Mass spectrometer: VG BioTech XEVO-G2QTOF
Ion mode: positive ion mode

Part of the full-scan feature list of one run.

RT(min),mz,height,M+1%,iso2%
3.98,209.152,1.9e2,-,-
3.98,355.103,2.1e2,-,-
3.98,190.956,1.6e2,-,-
3.98,419.161,1.5e2,-,-
3.99,186.958,3.1e2,-,-
3.99,169.975,2.6e2,-,-
3.99,632.214,1.4e2,-,-
3.99,345.148,1.4e2,-,-
3.99,128.950,2.9e2,-,-
3.99,171.992,2.2e2,-,-
3.99,544.168,1.9e2,-,-
3.99,154.992,1.9e2,-,-
3.99,139.988,1.6e2,-,-
3.99,182.985,1.5e2,-,-
3.99,145.049,1.5e2,-,-
3.99,184.988,1.2e2,-,-
4.00,206.082,3.2e2,-,-
4.00,611.155,2.7e2,-,-
4.00,343.081,2.5e2,-,-
4.00,153.127,1.7e2,-,-
4.01,199.986,1.5e2,-,-
4.01,287.047,1.2e2,-,-
4.01,182.962,1.2e2,-,-
4.01,156.965,1.1e2,-,-
4.02,916.252,1.9e2,-,-
4.02,544.147,1.8e2,-,-
4.02,449.098,1.7e2,-,-
4.02,836.269,1.8e2,-,-
4.02,857.335,1.3e2,-,-
4.03,308.089,1.1e2,-,-
4.03,916.646,1.4e2,-,-
4.04,734.331,2.7e2,-,-
4.04,572.273,2.0e2,-,-
4.04,734.537,1.8e2,-,-
4.04,733.928,3.1e2,-,-
4.04,169.978,2.8e2,-,-
4.04,182.988,1.8e2,-,-
4.04,181.123,1.6e2,-,-
4.04,733.522,1.4e2,-,-
4.04,110.520,1.4e2,-,-
4.04,917.422,1.3e2,-,-
4.06,154.986,1.2e2,-,-
4.07,916.235,1.2e2,-,-
4.08,301.028,2.7e2,-,-
4.08,158.002,1.2e2,-,-
4.09,503.065,2.8e2,-,-
4.09,301.039,2.8e2,-,-
4.09,780.271,1.2e2,-,-
4.09,609.157,1.1e2,-,-
4.10,182.983,2.5e2,-,-
4.10,592.015,1.7e2,-,-
4.10,130.051,1.3e2,-,-
4.11,191.142,2.1e2,-,-
4.11,209.153,1.9e2,-,-
4.12,188.957,1.2e2,-,-
4.12,951.125,1.2e2,-,-
4.13,289.061,1.3e2,-,-
4.14,544.056,1.8e2,-,-
4.14,167.104,1.1e2,-,-
4.14,450.052,1.1e2,-,-
4.15,481.096,1.6e2,-,-
4.15,644.165,1.2e2,-,-
4.15,171.149,1.2e2,-,-
4.16,128.948,2.3e2,-,-
4.16,645.178,1.4e2,-,-
4.16,153.129,1.3e2,-,-
4.16,149.929,1.1e2,-,-
4.17,285.039,2.7e2,-,-
4.17,171.994,1.3e2,-,-
4.17,141.957,1.3e2,-,-
4.18,625.144,1.1e2,-,-
4.20,251.188,1.5e2,-,-
4.21,613.203,2.0e2,-,-
4.22,582.197,1.9e2,-,-
4.22,169.977,1.5e2,-,-
4.22,181.120,1.4e2,-,-
4.23,595.179,1.8e2,-,-
4.23,112.018,2.5e2,-,-
4.23,206.045,1.3e2,-,-
4.24,202.956,1.4e2,-,-
4.25,109.102,1.5e2,-,-
4.25,154.991,1.5e2,-,-
4.25,184.991,1.4e2,-,-
4.25,625.173,2.3e2,-,-
4.26,312.120,3.5e2,-,-
4.27,177.055,1.1e2,-,-
4.28,255.163,2.6e2,-,-
4.28,371.203,1.9e2,-,-
4.28,548.230,1.5e2,-,-
4.28,151.114,1.4e2,-,-
4.29,371.211,2.5e2,-,-
4.29,493.195,1.5e2,-,-
4.30,629.200,2.3e2,-,-
4.30,739.125,1.5e2,-,-
4.31,655.177,1.4e2,-,-
4.31,141.087,1.1e2,-,-
4.34,483.198,3.3e2,-,-
4.34,169.975,2.5e2,-,-
4.34,565.170,1.8e2,-,-
4.35,147.929,1.6e2,-,-
